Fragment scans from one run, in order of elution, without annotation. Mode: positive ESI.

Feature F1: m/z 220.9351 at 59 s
{"msms": {"76.8848": 2,"83.0857": 3,"90.9768": 100,"109.1013": 10,"111.0808": 16,"119.0856": 3,"121.0648": 4,"133.1014": 4,"137.0958": 12,"153.0913": 4,"161.0961": 13,"161.8526": 2,"165.0908": 5,"174.9852": 5,"175.1479": 9,"193.1579": 18,"198.0009": 5,"203.1441": 3}}

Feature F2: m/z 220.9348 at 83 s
{"msms": {"83.0493": 3,"90.9768": 100,"95.0852": 3,"107.0859": 4,"111.0805": 15,"119.0859": 4,"121.0651": 4,"133.1013": 3,"137.0964": 6,"138.9034": 3,"141.9339": 3,"153.0906": 3,"161.0963": 18,"165.0912": 5,"174.9849": 7,"175.1481": 6,"179.1070": 3,"188.0328": 3,"193.1586": 13,"202.9668": 3}}

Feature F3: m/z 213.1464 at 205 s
{"msms": {"81.0700": 6,"84.9599": 8,"88.0759": 10,"93.0699": 7,"99.0451": 4,"111.1170": 5,"121.1009": 9,"122.0369": 4,"125.9859": 5,"135.1168": 7,"213.1452": 100}}

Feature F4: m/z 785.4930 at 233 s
{"msms": {"86.0603": 19,"112.0868": 20,"515.3596": 6,"773.9586": 6,"785.4893": 100}}

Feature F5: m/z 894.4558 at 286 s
{"msms": {"82.9521": 3,"106.8727": 3,"112.0868": 5,"264.0443": 5,"313.2757": 5,"407.2396": 6,"412.2625": 4,"422.1116": 5,"425.2480": 12,"444.5025": 4,"607.3270": 18,"894.4588": 100}}

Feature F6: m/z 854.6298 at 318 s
{"msms": {"81.0700": 1,"83.0857": 1,"95.0857": 2,"109.1010": 1,"178.1593": 3,"204.1748": 29,"222.1854": 5,"302.1511": 100,"303.1544": 1,"577.5222": 4,"581.5129": 3,"854.6271": 18}}

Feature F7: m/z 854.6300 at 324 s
{"msms": {"81.0702": 2,"95.0856": 3,"109.1013": 1,"125.0000": 1,"178.1591": 3,"204.1749": 28,"222.1855": 5,"302.1511": 100,"303.1537": 1,"577.5192": 3,"581.5152": 2,"854.6280": 18}}

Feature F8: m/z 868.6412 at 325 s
{"msms": {"162.1278": 2,"178.1594": 4,"204.1748": 30,"205.1779": 2,"206.1908": 4,"222.1852": 4,"260.1047": 7,"302.1510": 100,"303.1542": 6,"304.1655": 10,"316.1671": 1,"595.5281": 2,"868.6409": 21}}

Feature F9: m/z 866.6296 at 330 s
{"msms": {"124.9997": 1,"178.1592": 3,"204.1749": 30,"222.1853": 6,"302.1512": 100,"523.4706": 2,"866.6287": 17}}

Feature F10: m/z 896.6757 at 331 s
{"msms": {"178.1586": 1,"204.1749": 30,"222.1856": 6,"302.1511": 100,"358.2144": 1,"896.6752": 18}}

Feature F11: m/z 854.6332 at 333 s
{"msms": {"81.0701": 3,"95.0856": 3,"107.0855": 1,"109.1013": 2,"121.1013": 1,"123.1169": 1,"124.9998": 1,"135.1167": 1,"149.1326": 1,"178.1591": 4,"204.1749": 29,"222.1855": 5,"302.1512": 100,"303.1542": 2,"577.5187": 1,"854.6276": 17}}

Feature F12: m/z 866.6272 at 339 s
{"msms": {"178.1594": 3,"204.1748": 27,"222.1854": 5,"302.1511": 100,"866.6278": 16}}

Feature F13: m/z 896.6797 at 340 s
{"msms": {"178.1591": 2,"204.1749": 30,"222.1856": 6,"302.1511": 100,"358.2132": 2,"896.6737": 17}}

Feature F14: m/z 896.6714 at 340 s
{"msms": {"178.1590": 2,"204.1748": 27,"222.1858": 6,"302.1512": 100,"358.2140": 2,"896.6737": 19}}

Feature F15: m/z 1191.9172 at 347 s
{"msms": {"165.0549": 6,"221.1176": 2,"230.9436": 1,"259.1691": 13,"327.0787": 9,"383.1411": 24,"439.2033": 52,"485.0474": 1,"495.2659": 100,"529.4642": 2,"551.3284": 53,"607.3907": 52,"663.4548": 35}}

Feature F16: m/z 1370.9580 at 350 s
{"msms": {"327.0775": 4,"383.1409": 16,"439.2033": 44,"495.2658": 100,"551.3284": 57,"567.4988": 2,"607.3912": 54,"663.4540": 89,"708.5115": 10}}

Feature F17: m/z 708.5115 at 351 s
{"msms": {"327.0778": 9,"383.1409": 25,"439.2034": 52,"495.2658": 100,"551.3286": 52,"567.4982": 2,"607.3914": 54,"663.4540": 47}}

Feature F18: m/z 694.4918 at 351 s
{"msms": {"89.0598": 23,"133.0859": 19,"177.1115": 4,"201.7630": 2,"327.0781": 10,"327.2006": 16,"383.1411": 26,"439.2035": 51,"495.2661": 100,"551.3290": 52,"553.4852": 3,"607.3919": 52,"608.4754": 2,"663.4554": 38}}

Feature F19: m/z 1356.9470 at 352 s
{"msms": {"204.9836": 1,"308.7596": 2,"327.0774": 3,"366.8597": 2,"383.1403": 14,"439.2035": 43,"495.2661": 100,"531.0577": 3,"551.3283": 57,"551.5027": 3,"552.5059": 2,"553.4772": 2,"607.3926": 51,"607.4883": 2,"663.3421": 3,"663.4543": 85}}

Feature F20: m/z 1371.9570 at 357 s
{"msms": {"105.0335": 2,"311.8907": 2,"312.9154": 2,"383.1423": 12,"395.2845": 3,"439.2035": 43,"440.2065": 18,"472.4706": 2,"495.2666": 100,"496.2694": 51,"508.1022": 2,"551.3292": 56,"552.3322": 41,"607.3907": 62,"608.3945": 48,"663.4537": 86,"664.4570": 78,"708.5096": 5,"709.5115": 5}}

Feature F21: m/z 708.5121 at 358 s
{"msms": {"81.0701": 1,"95.0856": 2,"109.1010": 1,"313.2724": 1,"327.0777": 7,"383.1410": 22,"439.2037": 46,"495.2660": 100,"551.3287": 52,"567.4986": 11,"607.3917": 54,"663.4544": 46}}

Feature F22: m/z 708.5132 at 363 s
{"msms": {"81.0701": 3,"83.0857": 4,"85.1014": 3,"95.0856": 5,"97.1012": 3,"109.1012": 3,"111.1164": 1,"123.1169": 2,"239.2364": 2,"282.2793": 1,"313.2731": 3,"327.0780": 9,"329.2680": 1,"383.1407": 26,"439.2035": 55,"447.3459": 1,"495.2658": 100,"551.3285": 55,"567.4987": 36,"607.3913": 58,"663.4540": 49,"708.5140": 1}}

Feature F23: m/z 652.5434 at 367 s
{"msms": {"81.0699": 5,"83.0857": 3,"89.0597": 2,"95.0857": 3,"97.1013": 2,"109.1013": 3,"115.0870": 2,"117.0909": 2,"189.0910": 2,"207.1018": 5,"235.0974": 6,"245.1537": 13,"250.2509": 2,"263.1639": 100,"273.1481": 6,"291.1589": 32,"297.2780": 38,"309.2761": 2,"311.2938": 39,"517.4642": 2,"537.4888": 10,"543.4457": 2}}

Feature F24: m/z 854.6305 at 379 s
{"msms": {"81.0702": 3,"95.0857": 3,"109.1012": 1,"121.1010": 1,"178.1591": 3,"204.1749": 28,"222.1856": 6,"302.1511": 100,"303.1554": 3,"854.6279": 17}}

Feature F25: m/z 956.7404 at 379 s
{"msms": {"81.0701": 3,"95.0856": 3,"97.1013": 2,"109.1015": 3,"123.1175": 2,"135.1047": 7,"162.1275": 4,"163.1359": 40,"180.1752": 2,"206.1904": 41,"208.2064": 3,"224.2014": 3,"260.1046": 3,"278.2482": 2,"304.1669": 100,"321.2413": 3,"376.2252": 22,"404.1678": 2,"581.5134": 4,"657.5075": 8,"658.5149": 18,"884.6766": 33}}

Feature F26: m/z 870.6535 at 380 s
{"msms": {"81.0701": 4,"93.0702": 2,"95.0855": 6,"107.0856": 4,"109.1015": 3,"121.1011": 3,"137.0599": 5,"163.1483": 4,"178.1590": 3,"204.1749": 2,"205.1776": 3,"206.1906": 35,"221.1174": 4,"224.2001": 2,"239.1287": 3,"302.1516": 8,"303.1539": 5,"304.1667": 100,"505.3542": 6,"523.4697": 5,"533.3856": 2,"870.6586": 22}}

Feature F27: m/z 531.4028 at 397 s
{"msms": {"92.0288": 6,"105.0007": 100,"107.0491": 47,"119.0853": 9,"149.0600": 37,"176.0236": 8,"200.9116": 7,"240.8067": 6}}

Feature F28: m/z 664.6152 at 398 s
{"msms": {"81.0702": 2,"83.0856": 3,"87.0444": 2,"89.0598": 78,"95.0856": 2,"97.1013": 2,"133.0858": 59,"157.1222": 2,"177.1124": 16,"195.1224": 2,"283.1747": 69,"309.2781": 87,"311.2939": 100,"383.1421": 2,"384.1430": 2,"439.2045": 3,"440.2077": 6,"495.2642": 3,"496.2687": 9,"552.3310": 6,"608.3940": 2,"664.6220": 62}}

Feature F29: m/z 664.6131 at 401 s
{"msms": {"77.0654": 3,"89.0598": 100,"133.0861": 71,"144.9385": 4,"177.1127": 21,"239.1490": 6,"267.9934": 4,"283.1748": 83,"309.2776": 66,"311.2940": 89,"339.3244": 4,"445.7233": 3,"456.5385": 3,"550.7980": 4,"570.2805": 4,"625.8136": 4,"664.6187": 67}}

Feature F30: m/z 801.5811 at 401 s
{"msms": {"132.0869": 6,"256.2697": 6,"279.1201": 44,"285.0171": 7,"300.3119": 6,"450.3256": 7,"559.3594": 26,"801.5771": 100}}

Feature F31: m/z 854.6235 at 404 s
{"msms": {"90.9103": 3,"121.0174": 4,"122.8958": 4,"204.1756": 28,"302.1509": 100,"408.9645": 4,"840.6267": 5,"854.6274": 24}}

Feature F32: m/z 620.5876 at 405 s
{"msms": {"89.0598": 84,"133.0861": 79,"149.1217": 4,"151.0966": 6,"177.1121": 6,"239.1489": 100,"351.3189": 4,"462.2052": 4,"574.1153": 4}}

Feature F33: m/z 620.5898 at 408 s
{"msms": {"89.0598": 89,"133.0859": 70,"147.1800": 2,"151.0966": 6,"161.0600": 9,"173.9223": 2,"175.0755": 10,"177.1121": 10,"195.1230": 6,"203.0703": 21,"217.1226": 11,"221.0814": 7,"231.1385": 2,"237.1137": 2,"239.1491": 100,"259.1331": 8,"342.0378": 1,"473.3632": 20,"518.4604": 3,"529.4305": 3,"620.5919": 8}}

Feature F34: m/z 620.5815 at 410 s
{"msms": {"85.1015": 2,"89.0598": 88,"133.0860": 70,"151.0966": 7,"161.0600": 24,"175.0750": 19,"177.1120": 9,"195.1230": 7,"203.0702": 60,"217.1226": 23,"219.1020": 3,"221.0811": 27,"231.1381": 8,"239.1489": 100,"259.1317": 20,"277.1422": 7,"447.3480": 3,"473.2998": 2,"473.3632": 46,"518.4657": 2,"529.4269": 14,"547.4363": 6}}

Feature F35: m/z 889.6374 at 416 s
{"msms": {"81.0702": 3,"109.1012": 2,"115.0752": 3,"117.0907": 4,"137.0598": 9,"173.1174": 4,"175.1328": 3,"318.8675": 2,"353.1577": 52,"633.3969": 15,"647.4088": 9,"865.4879": 3,"889.6336": 100}}

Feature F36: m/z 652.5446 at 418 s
{"msms": {"137.0963": 7,"161.0964": 3,"165.0910": 8,"179.1067": 3,"189.0907": 10,"193.0860": 4,"207.1015": 19,"225.1124": 4,"235.0964": 19,"245.1538": 36,"247.1699": 3,"253.1067": 11,"263.1641": 100,"273.1481": 14,"283.2622": 5,"291.1590": 43,"297.2782": 26,"309.1692": 55,"311.2942": 23,"365.2318": 9,"561.4493": 4,"617.5162": 3}}

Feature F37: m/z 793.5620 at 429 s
{"msms": {"81.0700": 3,"89.0601": 2,"116.9111": 3,"117.0914": 2,"155.1083": 2,"237.2212": 2,"249.1096": 69,"249.1351": 2,"567.4401": 9,"568.5040": 3,"765.4340": 4,"765.5651": 100,"793.5680": 13}}

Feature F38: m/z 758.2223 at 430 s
{"msms": {"91.0574": 32,"149.0449": 15,"167.0555": 35,"221.0842": 8,"223.0635": 2,"225.0430": 16,"227.0223": 3,"239.0950": 26,"281.0503": 10,"283.0297": 4,"285.0094": 10,"295.1034": 2,"299.0611": 100,"341.0181": 4,"342.9966": 3,"344.9768": 17,"355.0701": 16,"359.0286": 41,"415.0368": 14,"429.0885": 15,"447.3475": 2,"503.1074": 9}}

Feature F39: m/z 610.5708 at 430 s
{"msms": {"81.0700": 1,"83.0856": 2,"85.1013": 2,"95.0857": 2,"109.1011": 2,"255.2319": 19,"281.2947": 5,"282.2788": 17,"283.2628": 100,"299.3055": 4,"309.3257": 4,"310.3099": 17,"311.2940": 17,"327.3366": 5,"565.5676": 8,"610.5776": 32}}

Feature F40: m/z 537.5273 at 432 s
{"msms": {"81.0700": 5,"83.0858": 2,"95.0856": 4,"97.1014": 4,"105.0699": 1,"107.0857": 2,"109.1013": 3,"111.1174": 1,"119.0857": 3,"121.1013": 1,"123.1166": 1,"159.1167": 1,"281.2948": 26,"282.2789": 100,"299.3054": 22,"300.0650": 1}}

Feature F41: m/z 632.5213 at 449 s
{"msms": {"97.1016": 3,"125.0960": 6,"135.0445": 1,"165.0550": 7,"175.0387": 7,"177.0910": 4,"217.0862": 42,"219.1020": 2,"231.1014": 7,"235.0957": 1,"237.7365": 1,"247.1341": 2,"273.1483": 11,"274.2676": 1,"283.2636": 4,"289.1432": 100,"291.1593": 2,"307.1516": 2,"345.2061": 16,"559.4320": 2,"587.5207": 2}}

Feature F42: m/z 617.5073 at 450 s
{"msms": {"83.0853": 1,"89.0595": 1,"91.0574": 1,"95.0853": 1,"97.1010": 1,"123.1170": 1,"207.1015": 1,"223.8028": 1,"233.1537": 7,"283.2633": 3,"284.2658": 3,"291.1580": 3,"309.1704": 6,"311.2946": 13,"312.2971": 17,"561.4519": 36,"587.3041": 1,"611.2213": 1,"617.5127": 100}}

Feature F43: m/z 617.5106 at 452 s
{"msms": {"189.0908": 1,"207.1017": 2,"233.1536": 6,"249.1492": 2,"283.2632": 2,"284.2668": 2,"291.1583": 2,"309.1684": 7,"311.2941": 9,"312.2973": 11,"561.3625": 1,"561.4520": 36,"617.5135": 100}}

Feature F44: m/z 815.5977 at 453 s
{"msms": {"81.0699": 2,"83.0854": 1,"95.0854": 6,"97.1007": 1,"103.0625": 1,"107.0858": 1,"109.1003": 1,"123.1164": 1,"137.0591": 7,"203.1064": 1,"221.1170": 2,"261.1092": 4,"279.1201": 58,"295.1517": 1,"304.2298": 1,"537.4856": 2,"559.3620": 19,"573.3769": 8,"815.5938": 100}}

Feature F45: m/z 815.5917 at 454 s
{"msms": {"81.0701": 1,"83.0855": 1,"85.1014": 1,"89.0597": 1,"95.0856": 4,"109.1010": 1,"117.0909": 1,"123.1162": 1,"137.0596": 9,"221.1171": 3,"223.1566": 1,"261.1089": 1,"279.1200": 55,"279.2891": 1,"295.1518": 3,"317.1344": 3,"441.5420": 1,"447.3540": 1,"537.4874": 1,"559.3608": 17,"573.3763": 6,"815.5970": 100}}

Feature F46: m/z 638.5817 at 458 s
{"msms": {"83.0857": 3,"85.1011": 3,"95.0857": 2,"123.1170": 4,"133.1013": 4,"147.1167": 3,"151.1124": 3,"155.0705": 2,"165.1277": 10,"175.1121": 3,"193.1224": 5,"207.1742": 2,"221.1178": 5,"231.1741": 2,"249.1852": 9,"277.1796": 23,"283.2629": 98,"311.2939": 100,"463.4149": 9,"519.4772": 45,"529.4609": 6,"547.4722": 10}}

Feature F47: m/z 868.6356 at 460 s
{"msms": {"124.9997": 1,"178.1590": 3,"204.1749": 28,"206.1907": 1,"222.1856": 6,"302.1512": 100,"303.1541": 2,"304.1664": 5,"868.6426": 18}}

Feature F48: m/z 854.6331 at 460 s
{"msms": {"81.0701": 2,"95.0857": 2,"107.0854": 1,"109.1011": 1,"121.1012": 1,"178.1589": 3,"204.1749": 28,"222.1855": 5,"302.1511": 100,"303.1532": 2,"304.1618": 1,"854.6265": 16}}

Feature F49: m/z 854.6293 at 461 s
{"msms": {"178.1591": 2,"204.1749": 31,"222.1855": 6,"260.1046": 1,"302.1511": 100,"303.1546": 2,"854.6275": 16}}

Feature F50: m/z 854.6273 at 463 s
{"msms": {"178.1594": 2,"204.1748": 28,"222.1855": 5,"260.1043": 1,"302.1512": 100,"303.1533": 2,"577.5170": 3,"581.5118": 1,"854.6268": 18}}

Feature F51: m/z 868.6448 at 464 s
{"msms": {"178.1587": 3,"204.1748": 27,"222.1857": 5,"260.1045": 2,"302.1511": 100,"303.1537": 2,"304.1651": 3,"595.5312": 2,"868.6436": 19}}

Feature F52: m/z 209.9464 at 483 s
{"msms": {"87.0439": 15,"151.0394": 18,"186.9648": 20,"192.1019": 100}}

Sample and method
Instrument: Q-Exactive
Study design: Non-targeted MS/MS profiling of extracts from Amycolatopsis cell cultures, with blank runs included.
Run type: blank
Method: Q-Exactive LC-MS/MS
Data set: Amycolatopsis Extracts
Tags: Amycolatopsis, LC-MS/MS, extracts
Accession: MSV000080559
